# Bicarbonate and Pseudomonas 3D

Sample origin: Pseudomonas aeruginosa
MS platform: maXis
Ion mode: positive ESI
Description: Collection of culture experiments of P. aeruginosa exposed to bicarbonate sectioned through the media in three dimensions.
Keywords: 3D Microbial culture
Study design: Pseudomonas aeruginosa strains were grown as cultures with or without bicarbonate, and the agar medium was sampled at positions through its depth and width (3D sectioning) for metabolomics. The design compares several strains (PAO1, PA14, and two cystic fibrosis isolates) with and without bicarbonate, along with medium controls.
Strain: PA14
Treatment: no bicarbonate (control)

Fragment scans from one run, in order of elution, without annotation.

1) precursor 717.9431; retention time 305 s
(109.053,139); (227.135,143); (304.200,139); (309.168,201); (323.764,134); (337.251,245); (412.280,999); (413.286,317); (414.300,229); (430.291,992); (431.292,150); (432.326,150); (443.164,199); (448.304,456); (449.306,231); (466.311,821); (466.372,166); (467.325,298); (476.782,136); (485.318,173); (485.814,238); (486.778,155); (488.290,349); (489.303,227); (504.264,587); (505.271,243); (522.286,197); (590.629,210)

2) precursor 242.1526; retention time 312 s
(58.972,152); (91.048,96); (100.108,118); (104.040,96); (117.051,129); (121.973,171); (123.089,139); (127.057,92); (128.072,169); (145.054,139); (159.069,296); (160.071,154); (164.082,137); (167.077,178); (168.081,144); (172.075,232); (173.058,92); (181.074,105); (182.094,144); (183.086,94); (184.075,999); (184.202,111); (185.079,347); (186.086,178); (189.136,107); (198.096,118); (200.103,101); (237.104,99)

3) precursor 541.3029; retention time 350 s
(125.064,94); (151.128,96); (162.057,103); (176.065,124); (208.125,94); (212.916,89); (243.039,103); (256.175,103); (260.161,187); (262.165,99); (265.070,91); (273.140,101); (279.235,137); (280.165,136); (281.155,116); (282.147,999); (283.146,157); (284.160,195); (284.857,93); (285.173,136); (286.177,230); (286.234,94); (307.184,99); (334.805,98); (336.167,114); (342.167,117); (344.963,93); (451.509,101)

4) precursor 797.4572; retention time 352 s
(256.169,80); (260.165,639); (261.166,136); (279.226,69); (280.170,70); (281.135,59); (281.169,67); (282.146,999); (283.154,175); (284.163,66); (301.168,74); (395.929,60); (540.052,55); (541.299,94); (557.271,136); (575.277,225); (576.289,110); (577.291,54); (593.309,54); (601.111,57); (646.698,56); (680.164,63); (684.094,57); (698.109,63); (700.922,55); (701.901,74); (725.210,59); (748.259,61)

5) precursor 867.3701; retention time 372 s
(157.082,84); (213.127,91); (270.191,107); (309.206,95); (353.267,89); (369.114,79); (392.782,75); (415.141,77); (437.195,112); (452.510,91); (453.168,999); (454.168,249); (455.172,128); (456.167,77); (456.880,82); (457.139,75); (469.922,84); (500.908,91); (559.067,79); (585.182,77); (592.316,95); (593.100,81); (628.412,75); (636.947,75); (654.031,112); (703.026,81); (729.937,110); (792.523,79)

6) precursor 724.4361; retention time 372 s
(137.121,108); (157.007,113); (226.177,149); (237.101,108); (265.150,113); (270.185,154); (310.129,131); (318.857,124); (337.140,118); (340.954,111); (363.412,160); (365.115,129); (388.844,124); (393.286,108); (399.841,129); (423.092,111); (437.193,999); (437.295,120); (438.201,497); (439.200,210); (453.174,249); (456.145,170); (468.050,113); (474.219,142); (476.191,140); (562.159,163); (609.403,124); (664.146,127)

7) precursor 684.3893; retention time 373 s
(172.076,59); (237.150,54); (270.185,999); (271.187,303); (272.200,489); (273.202,165); (437.195,49); (438.203,75)

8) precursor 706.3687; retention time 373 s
(142.946,70); (256.949,80); (270.179,66); (281.715,62); (287.311,62); (292.167,120); (327.200,72); (335.165,68); (341.164,68); (342.097,69); (351.186,68); (357.198,90); (361.135,64); (392.200,66); (411.029,62); (413.167,75); (436.278,64); (437.194,999); (437.753,74); (437.930,64); (438.202,396); (439.197,105); (474.952,68); (493.047,61); (515.815,68); (551.163,78); (589.118,66); (607.267,69)

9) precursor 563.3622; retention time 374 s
(107.044,122); (139.962,94); (166.098,96); (204.082,116); (211.084,141); (227.105,88); (256.825,99); (259.123,88); (260.158,112); (272.202,180); (274.147,107); (292.167,262); (292.936,90); (293.171,259); (293.206,186); (294.185,999); (295.150,107); (295.190,379); (297.091,109); (300.820,92); (311.210,114); (320.180,92); (339.181,94); (341.172,101); (369.142,112); (405.098,90); (445.259,96); (484.321,103)

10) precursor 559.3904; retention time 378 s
(141.091,75); (159.067,74); (164.932,71); (165.205,98); (166.099,75); (173.095,73); (237.218,71); (260.167,97); (270.184,268); (271.185,154); (272.200,822); (273.062,94); (273.200,117); (274.173,75); (276.168,146); (288.195,999); (289.194,187); (290.201,94); (290.359,86); (292.126,89); (301.202,75); (307.012,89); (329.163,80); (331.193,80); (350.211,70); (361.233,74); (366.047,75); (409.789,73)

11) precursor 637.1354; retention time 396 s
(149.119,100); (175.063,203); (188.070,118); (209.947,94); (249.003,95); (260.165,634); (261.167,132); (276.928,365); (278.997,100); (289.010,235); (293.051,92); (294.944,422); (296.939,126); (317.143,101); (331.992,97); (333.029,94); (333.985,315); (334.991,188); (361.191,95); (416.116,94); (459.108,221); (460.114,153); (461.092,123); (536.087,999); (537.091,519); (538.085,318); (559.167,151); (637.134,350)

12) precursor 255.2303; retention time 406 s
(79.025,60); (81.032,64); (93.097,109); (117.058,104); (127.034,56); (132.039,78); (136.115,60); (142.931,58); (146.058,116); (147.064,64); (154.996,65); (158.061,72); (166.064,65); (168.924,62); (174.050,124); (175.060,208); (182.073,59); (185.092,59); (186.053,999); (186.100,71); (187.052,61); (188.067,120); (188.090,76); (198.088,56); (199.072,58); (200.084,67); (200.139,60); (214.082,66)

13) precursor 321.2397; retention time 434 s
(106.078,132); (107.082,116); (119.080,112); (120.044,152); (122.913,107); (138.953,134); (144.051,125); (150.045,130); (156.075,118); (159.067,440); (160.071,156); (162.054,119); (168.077,148); (172.075,470); (178.036,130); (182.094,107); (183.067,235); (184.074,999); (185.084,215); (186.088,277); (193.077,118); (198.091,820); (199.094,224); (209.147,110); (212.109,168); (214.104,112); (224.104,181); (266.847,125)

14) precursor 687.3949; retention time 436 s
(142.946,130); (211.136,152); (275.146,165); (315.104,191); (317.198,172); (321.246,221); (325.194,150); (328.219,132); (338.194,163); (354.159,156); (368.212,145); (370.075,137); (375.248,137); (385.200,139); (387.205,200); (388.172,174); (389.262,187); (391.223,135); (395.276,254); (396.288,148); (408.318,224); (419.186,135); (463.226,137); (503.247,189); (541.339,295); (676.097,178); (685.349,172); (687.398,999)

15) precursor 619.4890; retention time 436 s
(141.032,50); (219.128,58); (265.132,52); (280.200,50); (301.317,50); (303.227,72); (310.169,49); (317.206,107); (319.191,90); (319.225,110); (320.232,76); (321.241,999); (322.193,50); (322.244,66); (323.176,84); (324.228,140); (325.244,58); (326.256,134); (327.256,59); (337.208,80); (341.251,63); (348.221,62); (348.273,67); (349.127,53); (356.932,54); (357.259,58); (616.193,99); (617.187,65)

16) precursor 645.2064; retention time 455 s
(167.083,141); (183.997,119); (260.163,999); (261.158,160); (319.224,176); (335.238,188); (379.174,232); (388.040,174); (402.058,211); (403.060,322); (404.056,302); (405.059,138); (406.054,366); (407.058,227); (483.137,117); (549.318,164); (554.110,187); (555.102,347); (556.111,185); (557.103,167); (558.114,296); (559.108,136); (584.128,122); (597.166,202); (642.199,275); (643.205,279); (643.281,157); (645.208,549)

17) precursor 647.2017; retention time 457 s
(117.086,212); (131.068,200); (174.001,190); (241.030,187); (260.165,999); (261.167,457); (264.281,197); (289.239,222); (319.230,409); (347.164,257); (349.241,219); (349.271,571); (350.305,209); (365.193,206); (379.178,276); (390.286,197); (406.051,333); (412.324,228); (460.010,250); (527.317,212); (556.089,212); (557.115,263); (558.093,314); (627.198,203); (644.192,250); (645.201,545); (645.267,244); (647.202,628)

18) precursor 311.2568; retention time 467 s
(46.909,131); (79.048,149); (93.066,142); (99.077,136); (104.047,161); (107.082,273); (111.038,134); (130.064,136); (139.107,256); (146.057,900); (147.068,198); (155.066,134); (174.059,256); (175.062,999); (176.065,131); (186.055,536); (187.062,190); (188.067,429); (189.084,196); (200.070,325); (201.082,159); (202.088,291); (206.098,144); (212.062,142); (213.088,179); (213.118,155); (226.082,179); (244.179,136)

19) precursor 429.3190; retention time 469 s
(99.112,126); (107.090,137); (113.056,135); (115.034,176); (121.094,137); (152.009,130); (161.133,123); (163.096,123); (167.111,146); (202.082,126); (210.192,185); (219.036,114); (244.138,144); (251.103,160); (254.124,160); (308.128,126); (316.177,171); (323.793,112); (324.325,500); (325.327,208); (327.231,121); (360.006,114); (365.109,146); (375.307,117); (381.259,178); (386.055,144); (427.171,162); (429.319,999)

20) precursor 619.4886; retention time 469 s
(167.147,105); (172.830,85); (250.169,86); (250.852,88); (274.275,102); (277.183,90); (278.183,83); (306.215,85); (309.181,109); (311.247,88); (313.225,113); (319.215,152); (321.240,999); (322.241,294); (323.206,254); (323.235,88); (323.271,142); (333.235,144); (343.216,94); (344.230,88); (366.308,97); (367.303,88); (369.226,102); (371.247,90); (388.214,94); (520.312,88); (567.215,86); (602.652,97)

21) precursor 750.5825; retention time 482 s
(133.018,92); (153.050,104); (168.073,125); (175.090,92); (354.294,109); (379.248,103); (381.262,999); (382.262,243); (389.295,101); (390.294,107); (391.233,100); (391.284,121); (392.314,579); (392.904,91); (393.180,101); (393.222,136); (393.266,204); (393.312,322); (395.244,94); (395.288,97); (455.900,116); (459.310,92); (462.228,106); (464.295,100); (476.239,94); (501.126,100); (521.355,91); (606.552,113)

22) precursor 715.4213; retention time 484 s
(129.048,106); (254.203,98); (259.059,106); (282.280,174); (313.263,180); (315.111,136); (323.350,106); (339.288,129); (349.276,129); (359.246,125); (365.287,106); (381.257,151); (389.210,114); (391.270,216); (392.321,117); (408.731,109); (415.295,101); (418.296,109); (423.299,381); (424.313,177); (441.312,104); (491.209,98); (531.271,171); (575.490,120); (577.518,999); (578.522,316); (712.445,142); (715.425,605)

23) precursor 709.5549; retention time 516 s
(111.086,144); (218.095,120); (227.075,125); (304.270,138); (312.201,118); (335.249,140); (338.192,148); (349.239,125); (349.262,161); (350.281,260); (351.247,661); (352.253,351); (353.266,999); (354.270,138); (354.278,243); (376.298,121); (378.310,198); (379.283,654); (380.287,318); (381.286,138); (383.261,149); (391.294,123); (407.285,123); (417.242,149); (498.047,116); (553.236,120); (609.301,118); (707.387,138)

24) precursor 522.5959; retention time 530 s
(152.078,97); (169.036,129); (174.137,84); (184.075,170); (184.209,90); (197.158,84); (231.022,100); (233.126,88); (253.265,85); (253.971,82); (258.157,82); (264.268,151); (264.324,92); (265.262,98); (266.282,95); (270.312,87); (271.307,90); (279.192,82); (308.176,92); (357.198,97); (387.020,97); (435.303,106); (462.357,92); (484.333,100); (516.727,85); (519.353,103); (520.956,100); (522.596,999)

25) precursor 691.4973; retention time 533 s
(89.052,88); (109.102,80); (133.081,83); (169.056,78); (172.112,114); (205.167,86); (207.105,81); (212.249,88); (247.103,90); (258.148,80); (279.172,86); (293.026,94); (312.363,97); (335.221,215); (366.271,80); (375.292,86); (376.277,138); (377.270,136); (377.297,164); (379.251,116); (383.310,87); (384.213,100); (389.306,83); (415.165,84); (551.497,253); (552.505,108); (552.637,104); (691.493,999)

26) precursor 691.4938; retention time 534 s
(126.066,78); (219.174,78); (278.250,87); (288.188,87); (304.315,80); (331.243,88); (335.216,87); (335.261,77); (336.220,153); (349.261,95); (363.252,106); (375.227,91); (376.299,82); (376.327,117); (377.272,114); (377.333,82); (388.163,80); (395.309,104); (403.287,81); (405.281,94); (493.078,81); (521.401,77); (550.477,85); (551.502,213); (552.484,123); (565.332,108); (689.281,94); (691.499,999)

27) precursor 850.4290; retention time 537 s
(97.096,77); (120.965,87); (146.119,91); (162.900,76); (168.063,79); (181.061,85); (184.073,244); (205.125,72); (207.171,75); (265.251,73); (284.823,76); (301.150,82); (304.995,79); (335.252,73); (415.283,81); (418.326,75); (488.687,77); (542.377,83); (565.388,77); (686.934,88); (702.911,82); (762.511,88); (846.376,73); (846.778,75); (847.401,221); (847.704,87); (848.422,352); (850.425,999)

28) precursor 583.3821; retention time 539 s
(107.079,121); (133.088,162); (159.032,135); (169.046,264); (174.061,142); (184.072,123); (187.062,131); (213.064,125); (232.139,131); (235.137,125); (239.160,264); (244.135,123); (260.170,121); (262.152,166); (276.304,148); (286.184,200); (286.258,127); (299.711,121); (301.130,177); (302.152,129); (305.245,158); (310.137,133); (315.158,129); (385.216,472); (437.330,520); (438.318,146); (440.036,131); (583.381,999)

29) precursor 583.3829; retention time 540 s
(168.079,50); (169.047,64); (181.094,49); (181.161,51); (187.062,53); (211.131,117); (216.143,53); (239.028,57); (239.161,270); (240.222,46); (241.073,51); (252.147,49); (260.166,72); (264.281,46); (284.273,63); (288.195,78); (310.174,54); (343.261,48); (385.220,149); (401.283,53); (413.260,60); (425.723,88); (437.322,264); (438.318,72); (439.317,46); (535.393,46); (566.368,50); (583.382,999)

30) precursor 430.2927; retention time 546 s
(85.096,129); (95.083,190); (103.053,152); (107.079,140); (120.075,299); (123.080,161); (124.079,272); (124.119,136); (125.071,193); (135.120,204); (138.070,165); (153.136,179); (166.087,129); (172.969,154); (177.129,143); (181.155,138); (189.054,136); (195.132,140); (211.211,127); (229.098,134); (241.088,134); (269.137,138); (302.158,174); (318.170,578); (324.320,154); (402.218,154); (428.338,170); (430.292,999)

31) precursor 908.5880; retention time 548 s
(85.027,92); (133.083,68); (154.918,77); (162.076,612); (171.082,72); (205.197,70); (305.982,125); (313.281,143); (334.090,109); (339.291,222); (356.074,75); (377.307,79); (397.184,68); (399.238,78); (413.298,79); (482.316,77); (494.549,68); (494.579,104); (543.486,70); (575.509,686); (576.506,508); (577.029,71); (577.520,999); (578.527,314); (614.052,75); (648.434,84); (651.520,68); (908.597,153)

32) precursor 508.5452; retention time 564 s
(101.069,134); (142.120,94); (146.074,117); (156.005,115); (163.139,88); (175.059,101); (179.878,115); (183.027,88); (188.063,93); (199.999,85); (211.095,85); (254.285,153); (256.264,329); (257.264,93); (270.319,102); (270.963,86); (282.326,94); (287.315,85); (303.300,91); (312.329,88); (324.283,101); (326.345,113); (381.255,93); (396.356,85); (416.240,93); (446.783,107); (469.372,88); (508.550,999)

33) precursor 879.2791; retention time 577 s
(172.112,104); (172.136,54); (265.144,47); (305.980,60); (370.158,42); (471.105,999); (472.105,283); (473.103,579); (473.826,47); (474.109,190); (475.101,78); (549.332,42); (549.472,74); (598.549,42); (604.531,40); (876.440,40); (876.583,72)

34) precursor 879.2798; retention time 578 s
(111.115,111); (172.117,96); (265.987,74); (271.229,92); (284.998,75); (289.198,65); (325.093,69); (378.280,67); (430.337,69); (468.331,69); (469.803,75); (471.106,999); (471.242,83); (472.113,345); (473.101,525); (473.195,64); (474.099,228); (475.088,89); (528.294,65); (549.346,76); (550.342,69); (577.577,69); (582.245,90); (619.456,68); (875.427,86); (876.451,85); (877.441,95); (877.538,72)

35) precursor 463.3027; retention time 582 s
(81.072,111); (95.089,84); (99.094,101); (101.068,110); (111.044,123); (127.075,97); (141.060,153); (141.131,87); (145.001,92); (145.018,101); (150.079,97); (161.125,95); (181.077,81); (186.135,94); (186.181,111); (208.998,91); (211.080,95); (211.167,88); (215.187,85); (225.750,91); (229.122,77); (279.099,98); (310.270,100); (359.288,81); (400.390,79); (407.237,124); (461.363,162); (463.301,999)

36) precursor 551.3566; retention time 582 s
(81.068,337); (107.011,415); (125.071,373); (137.061,367); (147.043,463); (167.068,433); (183.070,427); (184.065,343); (221.117,331); (225.075,608); (227.012,355); (232.144,427); (260.169,391); (282.269,373); (289.816,415); (298.369,373); (310.175,337); (363.276,421); (400.943,361); (437.220,505); (439.232,518); (489.299,505); (489.330,511); (503.398,331); (504.390,343); (506.355,343); (549.332,999); (551.358,987)

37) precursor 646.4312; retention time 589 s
(102.105,131); (110.068,160); (120.852,128); (161.094,138); (176.139,126); (211.171,151); (223.088,228); (229.131,136); (234.146,262); (235.117,138); (241.111,175); (247.088,121); (260.175,163); (262.141,148); (264.273,184); (265.111,163); (280.155,148); (283.124,220); (288.192,151); (302.139,160); (320.145,145); (321.148,119); (405.330,124); (474.296,216); (584.398,233); (644.411,446); (644.507,124); (646.428,999)

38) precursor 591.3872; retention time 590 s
(97.061,59); (97.100,61); (108.090,58); (109.098,70); (124.088,66); (150.060,61); (194.100,72); (227.195,58); (231.122,58); (251.135,59); (317.273,59); (321.241,58); (323.307,61); (331.124,66); (349.122,63); (367.137,167); (446.722,73); (461.252,78); (477.955,65); (479.261,361); (480.261,140); (481.278,116); (517.321,91); (535.318,58); (543.438,69); (547.382,63); (588.409,67); (591.389,999)

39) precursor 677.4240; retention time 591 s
(81.068,93); (139.027,73); (140.077,85); (188.066,82); (188.140,111); (207.102,72); (233.084,79); (254.171,80); (279.077,115); (286.186,110); (323.178,89); (323.223,76); (335.220,99); (344.085,78); (351.265,91); (367.316,153); (375.330,72); (471.256,72); (505.284,154); (506.281,77); (565.303,131); (617.396,144); (618.404,154); (673.580,80); (674.464,163); (675.458,151); (675.477,85); (677.425,999)

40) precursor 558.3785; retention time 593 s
(107.048,122); (121.101,102); (132.103,118); (163.110,147); (180.067,196); (181.085,99); (181.112,125); (190.118,159); (197.080,170); (197.102,114); (198.084,147); (205.190,102); (215.092,115); (218.118,201); (221.076,111); (234.110,141); (236.129,164); (254.134,149); (260.166,99); (273.196,99); (278.127,132); (388.244,260); (446.254,230); (448.254,196); (498.346,123); (500.373,249); (501.370,128); (558.376,999)

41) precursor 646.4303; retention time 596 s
(111.038,104); (150.107,106); (249.158,126); (260.163,166); (264.271,156); (271.255,107); (280.158,335); (281.160,202); (282.278,106); (286.171,126); (291.234,115); (303.165,99); (305.211,110); (335.239,98); (338.163,96); (376.319,101); (390.210,118); (396.270,133); (477.320,172); (477.669,107); (521.366,103); (532.297,109); (534.313,110); (586.423,226); (587.401,107); (643.482,147); (644.408,205); (646.428,999)

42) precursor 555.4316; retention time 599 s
(101.067,260); (113.073,168); (162.123,405); (163.112,178); (166.093,178); (174.103,182); (179.066,187); (181.128,164); (190.119,344); (208.135,328); (234.109,220); (236.031,154); (236.128,999); (237.123,175); (254.135,620); (260.168,246); (279.151,211); (287.194,154); (288.195,204); (386.230,260); (391.281,655); (391.329,229); (392.292,197); (413.271,243); (473.407,159); (495.305,171); (552.635,234); (553.393,187)

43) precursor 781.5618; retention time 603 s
(184.074,56); (301.142,82); (389.319,68); (391.283,637); (392.288,164); (393.296,111); (394.301,65); (413.268,999); (414.268,271)

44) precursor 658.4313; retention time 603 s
(109.065,71); (131.075,83); (138.068,83); (161.064,75); (163.055,84); (228.138,126); (229.141,134); (246.152,72); (265.155,103); (273.132,92); (274.147,209); (292.154,237); (293.158,120); (293.222,101); (295.196,74); (330.170,95); (391.281,224); (392.311,96); (486.286,164); (487.294,87); (538.390,98); (546.319,233); (554.468,70); (598.414,75); (599.417,115); (600.412,84); (600.455,92); (658.429,999)

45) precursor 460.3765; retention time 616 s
(83.080,348); (93.076,348); (94.060,389); (106.970,366); (109.098,389); (110.956,360); (120.077,389); (121.084,412); (124.085,389); (133.126,383); (157.095,377); (159.077,372); (159.127,354); (169.163,436); (177.130,401); (179.146,360); (186.146,395); (189.158,360); (207.180,511); (232.105,453); (264.275,430); (325.157,458); (417.096,377); (418.330,482); (435.925,360); (443.326,412); (458.320,488); (460.374,999)

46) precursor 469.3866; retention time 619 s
(85.058,166); (109.102,218); (116.049,126); (116.079,164); (121.064,124); (132.098,157); (133.108,166); (151.105,157); (153.112,146); (154.085,135); (163.146,146); (172.115,279); (173.136,135); (203.179,126); (205.190,124); (219.012,144); (239.252,133); (263.196,129); (363.128,131); (391.318,157); (398.408,164); (429.331,133); (466.525,323); (466.543,390); (467.329,126); (467.381,126); (467.535,373); (469.388,999)

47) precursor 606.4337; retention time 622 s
(120.086,130); (125.085,156); (127.111,172); (148.086,135); (150.064,151); (167.090,133); (181.104,139); (183.134,135); (192.102,160); (215.096,135); (216.136,143); (218.121,133); (237.192,139); (276.161,459); (277.166,162); (288.201,141); (304.151,208); (322.163,999); (323.168,650); (324.159,179); (329.255,139); (375.203,185); (388.274,377); (418.297,137); (434.284,250); (438.730,139); (603.443,154); (606.438,162)

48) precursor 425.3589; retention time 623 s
(85.063,85); (93.064,69); (108.091,61); (109.065,75); (109.100,56); (111.042,74); (123.073,62); (128.108,62); (147.121,56); (149.132,86); (153.119,107); (162.130,58); (177.129,64); (177.161,62); (229.146,61); (231.212,70); (261.213,64); (264.277,58); (267.259,60); (324.229,65); (324.318,72); (350.348,59); (367.345,58); (377.255,59); (377.329,70); (386.316,62); (423.318,63); (425.359,999)

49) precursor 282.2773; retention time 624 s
(85.024,146); (95.048,189); (95.081,163); (111.075,196); (118.064,165); (136.062,160); (146.059,360); (154.062,198); (159.072,137); (167.071,181); (168.083,226); (170.050,344); (172.074,177); (175.061,457); (186.054,999); (186.083,144); (187.061,139); (188.072,266); (198.093,148); (199.059,408); (200.058,207); (200.098,177); (202.082,139); (212.069,332); (213.080,170); (226.083,252); (230.119,160); (280.146,139)

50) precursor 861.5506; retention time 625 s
(149.060,86); (267.117,81); (415.174,999); (416.178,441); (433.181,117); (471.238,898); (472.242,247); (473.237,116); (527.297,996); (528.296,602); (529.311,120); (563.222,344); (565.229,84); (581.236,499); (582.238,101); (583.360,146); (584.362,84); (619.281,299); (620.297,168); (637.299,468); (638.298,165); (639.405,86); (675.356,346); (676.356,116); (695.383,90); (731.416,335); (732.425,154); (733.420,110)

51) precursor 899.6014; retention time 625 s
(205.062,72); (205.128,65); (210.267,76); (219.176,301); (219.208,63); (220.183,141); (245.138,72); (287.095,54); (295.123,66); (339.088,57); (383.271,69); (386.215,60); (414.303,72); (440.239,72); (491.366,58); (531.396,69); (564.556,60); (567.208,60); (657.497,62); (681.427,63); (835.674,60); (842.191,58); (876.594,61); (879.444,57); (883.889,60); (885.710,58); (887.965,57); (899.597,999)
